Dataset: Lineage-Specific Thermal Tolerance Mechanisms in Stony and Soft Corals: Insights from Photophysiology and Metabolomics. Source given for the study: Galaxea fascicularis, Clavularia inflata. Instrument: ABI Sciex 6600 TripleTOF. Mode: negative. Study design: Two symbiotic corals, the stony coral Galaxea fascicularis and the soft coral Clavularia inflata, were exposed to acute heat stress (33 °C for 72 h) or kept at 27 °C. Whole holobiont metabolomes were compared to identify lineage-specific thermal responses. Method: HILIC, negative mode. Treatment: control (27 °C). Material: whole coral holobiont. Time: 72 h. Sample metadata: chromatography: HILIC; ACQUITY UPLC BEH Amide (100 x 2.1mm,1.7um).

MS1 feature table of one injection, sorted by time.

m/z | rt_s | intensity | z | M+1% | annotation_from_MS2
989.540 | 154 | 3.5e4 | 1 | 59 |
967.515 | 154 | 3.8e6 | 1 | 52 |
945.527 | 155 | 7.4e5 | 1 | 54 |
943.509 | 155 | 3.3e5 | 1 | 54 |
134.047 | 156 | 1.8e6 | 1 | 7 |
555.281 | 156 | 1.4e6 | 1 | 31 |
941.496 | 156 | 1.7e5 | 1 | 61 |
279.037 | 156 | 5.6e4 | 1 | 10 |
649.192 | 156 | 5.4e4 | 1 | 34 |
107.036 | 156 | 5.1e4 | 1 | 3 |
170.023 | 156 | 3.3e4 | 1 | 5 |
923.541 | 156 | 1.3e5 | 1 | 48 |
925.552 | 156 | 1.2e5 | 1 | 44 |
921.522 | 156 | 8.7e4 | 1 | 46 |
1163.464 | 156 | 7.1e4 | 1 | 77 |
651.200 | 156 | 3.5e4 | 1 | 29 |
919.512 | 157 | 8.4e4 | 1 | 48 |
733.177 | 157 | 4.1e4 | 1 | 55 |
667.200 | 158 | 1.9e5 | 1 | 54 |
742.233 | 158 | 1.1e5 | 1 | 65 |
778.209 | 158 | 9.1e4 | 1 | 61 |
607.180 | 158 | 6.6e4 | 2 | 65 |
643.157 | 158 | 5.7e6 | 1 | 50 |
608.180 | 158 | 5.3e4 | 1 | 21 |
897.527 | 159 | 8.7e4 | 1 | 50 |
527.250 | 161 | 7.0e4 | 1 | 29 |
302.065 | 164 | 4.7e4 | 1 | 15 |
555.282 | 165 | 1.6e6 | 1 | 28 |
649.202 | 165 | 7.6e4 | 1 | 44 |
645.140 | 167 | 9.9e4 | 1 | 50 |
130.889 | 167 | 9.0e4 | - | - |
128.892 | 167 | 7.7e4 | 1 | 13 |
132.886 | 167 | 4.1e4 | - | - |
678.411 | 169 | 1.4e5 | 1 | 42 |
527.249 | 169 | 4.7e4 | 1 | 32 |
658.167 | 169 | 6.2e4 | 1 | 58 |
430.253 | 172 | 8.0e4 | 1 | 23 |
659.149 | 175 | 2.2e5 | 1 | 52 |
657.134 | 175 | 5.7e4 | 1 | 49 |
690.252 | 175 | 3.6e4 | 1 | 47 |
542.333 | 176 | 4.6e4 | 1 | 23 |
692.252 | 176 | 4.4e4 | 1 | 47 |
1157.694 | 176 | 3.4e4 | 1 | 67 |
596.333 | 177 | 3.4e6 | 1 | 35 |
546.340 | 177 | 2.7e5 | 1 | 35 |
620.376 | 177 | 1.5e5 | 1 | 41 |
602.297 | 177 | 6.9e4 | 1 | 27 |
577.296 | 177 | 3.5e4 | 1 | 51 |
544.341 | 177 | 3.3e4 | 1 | 22 |
671.508 | 177 | 1.4e5 | 1 | 38 |
1025.673 | 177 | 4.2e4 | 1 | 60 |
657.495 | 178 | 8.0e5 | 1 | 42 |
759.322 | 178 | 4.0e4 | 1 | 36 |
655.476 | 178 | 3.3e4 | 1 | 42 |
552.362 | 178 | 5.0e4 | 1 | 31 |
751.414 | 178 | 4.3e4 | 1 | 50 |
490.326 | 178 | 3.5e4 | 1 | 27 |
570.317 | 179 | 2.4e5 | 1 | 37 |
514.303 | 179 | 3.3e4 | 1 | 26 |
913.576 | 180 | 2.9e5 | 1 | 55 |
911.559 | 180 | 7.2e4 | 1 | 56 |
464.312 | 180 | 3.4e6 | 1 | 25 | C23H47NO6P-
558.230 | 180 | 1.1e5 | 1 | 34 |
929.631 | 180 | 5.1e4 | 1 | 42 | C46H95N2O12P2-
885.543 | 180 | 3.4e4 | 1 | 45 |
901.599 | 181 | 4.8e4 | 1 | 47 | C44H91N2O12P2-
462.296 | 182 | 9.3e5 | 1 | 26 | C23H45NO6P-
586.360 | 182 | 5.5e4 | 1 | 28 |
337.138 | 182 | 3.8e4 | - | - | C16H21N2O6-
524.332 | 182 | 1.4e5 | 1 | 29 |
530.298 | 182 | 1.0e5 | 1 | 29 |
450.295 | 182 | 1.0e5 | 1 | 23 | C22H45NO6P-
544.301 | 182 | 9.6e4 | 1 | 23 |
223.071 | 182 | 5.2e4 | 1 | 12 |
602.297 | 182 | 4.9e4 | 1 | 30 |
558.328 | 183 | 2.9e5 | 1 | 31 |
530.202 | 183 | 9.1e4 | 1 | 36 |
215.032 | 183 | 5.0e4 | - | - |
494.235 | 183 | 4.7e4 | 1 | 22 |
838.555 | 183 | 4.3e4 | 1 | 58 | C46H81NO10P-
759.320 | 183 | 3.5e4 | - | - |
436.282 | 183 | 4.6e6 | 1 | 22 | C21H43NO6P-
873.568 | 183 | 1.7e5 | 1 | 45 | C42H87N2O12P2-
991.460 | 183 | 7.7e4 | 1 | 55 |
959.643 | 183 | 6.8e4 | 1 | 51 |
989.459 | 183 | 5.9e4 | 1 | 77 |
582.374 | 185 | 7.0e5 | 1 | 33 |
508.338 | 185 | 6.8e4 | 1 | 25 |
596.423 | 185 | 4.4e4 | 1 | 30 |
595.377 | 185 | 3.8e4 | - | - |
71.014 | 186 | 4.5e4 | - | - |
229.001 | 186 | 4.1e4 | 1 | 9 |
213.025 | 186 | 3.7e4 | 1 | 20 |
190.053 | 186 | 3.5e4 | - | - | N-acetyl-dl-methionine, C7H13NO3S [M-H]-
655.513 | 186 | 3.3e4 | 1 | 42 |
544.349 | 187 | 5.4e4 | 1 | 30 |
641.500 | 187 | 2.8e5 | 1 | 42 |
673.488 | 187 | 1.0e5 | 1 | 42 |
554.345 | 188 | 1.9e6 | 1 | 29 |
568.395 | 188 | 1.4e6 | 1 | 30 |
494.358 | 188 | 1.2e5 | 1 | 28 |
1063.723 | 188 | 5.9e4 | 1 | 64 |
1049.678 | 188 | 5.5e4 | 1 | 57 |
557.334 | 188 | 3.6e4 | - | - |
696.353 | 188 | 3.4e4 | 1 | 51 |
202.052 | 188 | 7.5e4 | 1 | 9 |
567.380 | 188 | 6.5e4 | - | - |
1035.694 | 188 | 3.7e4 | 1 | 52 |
741.372 | 188 | 3.5e4 | 1 | 35 |
480.307 | 189 | 4.9e5 | 1 | 26 |
975.482 | 189 | 1.5e5 | 1 | 57 |
246.043 | 189 | 1.0e5 | 1 | 12 | C9H12NO5S-
168.066 | 189 | 7.7e4 | 1 | 10 | C8H10NO3-
426.104 | 189 | 5.4e4 | 1 | 17 |
939.505 | 190 | 1.7e5 | 1 | 57 |
1002.500 | 190 | 7.1e4 | 1 | 56 |
999.524 | 190 | 5.5e4 | 1 | 58 |
961.655 | 190 | 4.1e4 | 1 | 44 |
727.391 | 190 | 3.5e4 | 1 | 40 |
478.290 | 190 | 8.5e4 | 1 | 26 |
667.281 | 190 | 5.0e4 | 1 | 33 |
540.364 | 191 | 4.2e6 | 1 | 29 |
1021.714 | 191 | 1.6e5 | 1 | 59 |
682.374 | 191 | 8.3e4 | 1 | 47 |
543.352 | 191 | 8.0e4 | - | - |
516.318 | 191 | 6.7e4 | 1 | 26 |
698.351 | 191 | 4.2e4 | 1 | 32 |
622.362 | 191 | 3.7e4 | 1 | 34 |
947.675 | 192 | 7.8e4 | 1 | 46 |
526.344 | 192 | 4.4e4 | - | - |
466.327 | 192 | 1.1e6 | 1 | 25 |
452.275 | 193 | 4.1e4 | 1 | 8 |
464.311 | 193 | 3.0e5 | 1 | 25 |
349.076 | 195 | 3.4e4 | 1 | 15 |
438.296 | 196 | 7.0e5 | 1 | 24 |
657.493 | 196 | 3.4e4 | 1 | 41 |
229.180 | 202 | 4.0e4 | 1 | 13 |
155.001 | 202 | 5.4e4 | 1 | 4 | C3H7O5S-
122.025 | 204 | 3.8e4 | 1 | 7 |
151.026 | 206 | 1.2e5 | 1 | 10 |
733.362 | 206 | 1.1e5 | 1 | 42 |
673.340 | 206 | 8.9e4 | 1 | 38 |
203.023 | 212 | 3.4e4 | - | - |
201.025 | 214 | 2.1e5 | - | - |
217.003 | 214 | 1.6e5 | 1 | 9 |
359.012 | 214 | 3.3e4 | 1 | 25 |
776.503 | 217 | 7.2e4 | 1 | 48 |
189.040 | 219 | 8.1e4 | 1 | 9 | C7H9O6-
647.310 | 222 | 4.1e4 | 1 | 38 |
643.284 | 224 | 3.9e4 | 1 | 36 |
572.295 | 227 | 4.0e4 | 1 | 33 |
202.027 | 228 | 4.1e4 | - | - |
152.039 | 229 | 2.7e5 | 1 | 6 |
226.075 | 229 | 1.4e5 | 1 | 10 |
256.085 | 230 | 9.7e4 | 1 | 12 |
524.295 | 230 | 8.5e4 | 1 | 30 |
182.048 | 230 | 7.0e4 | 1 | 7 | C5H12NO4S-
643.284 | 231 | 5.3e4 | 1 | 33 |
522.280 | 231 | 3.4e4 | 1 | 27 | C24H45NO9P-
599.315 | 234 | 6.0e4 | 1 | 29 |
248.973 | 244 | 5.7e5 | 1 | 3 |
256.074 | 255 | 3.6e4 | 1 | 12 | C10H14N3O3S-
359.012 | 256 | 3.6e4 | 1 | 24 |
218.103 | 258 | 6.9e4 | 1 | 13 | pantothenic acid, C9H17NO5 [M-H]-
130.087 | 260 | 3.5e5 | 1 | 7 |
176.092 | 261 | 1.5e5 | 1 | 9 |
878.562 | 261 | 1.1e5 | 1 | 46 |
761.483 | 261 | 8.5e4 | 1 | 38 |
995.640 | 261 | 6.1e4 | 1 | 50 |
644.403 | 261 | 5.3e4 | 1 | 32 |
527.326 | 261 | 5.1e4 | 1 | 26 |
1112.717 | 261 | 4.1e4 | 1 | 51 |
293.170 | 261 | 4.0e4 | 1 | 14 |
201.025 | 268 | 2.8e5 | 1 | 19 |
217.002 | 268 | 2.1e5 | 1 | 9 |
359.012 | 268 | 4.8e4 | 1 | 25 |
283.128 | 272 | 1.2e5 | 1 | 16 |
154.017 | 281 | 1.4e5 | 1 | 5 | C3H8NO4S-
367.104 | 284 | 7.8e4 | 1 | 20 |
268.996 | 284 | 5.5e4 | 1 | 9 |
295.059 | 288 | 3.3e4 | 1 | 12 |
667.135 | 297 | 6.8e4 | 1 | 25 |
429.133 | 299 | 4.5e4 | 1 | 17 |
675.364 | 303 | 1.1e5 | 1 | 35 |
612.368 | 303 | 7.0e4 | - | - |
613.358 | 305 | 7.8e4 | 1 | 31 |
415.124 | 316 | 3.6e4 | 1 | 18 |
244.082 | 318 | 1.3e6 | 1 | 11 | C10H14NO6-
489.169 | 318 | 1.4e5 | 1 | 23 |
597.209 | 318 | 5.3e4 | 1 | 27 |
150.055 | 318 | 4.9e4 | 1 | 7 |
156.991 | 328 | 2.5e5 | 1 | 5 |
294.902 | 328 | 7.7e4 | 1 | 7 |
392.877 | 328 | 7.1e4 | 1 | 10 |
408.908 | 328 | 4.8e4 | 1 | 9 |
310.933 | 328 | 4.3e4 | 1 | 7 |
394.868 | 328 | 4.3e4 | 1 | 8 |
350.867 | 328 | 3.9e4 | 1 | 6 |
490.853 | 328 | 3.8e4 | 1 | 12 |
296.889 | 328 | 3.7e4 | - | - |
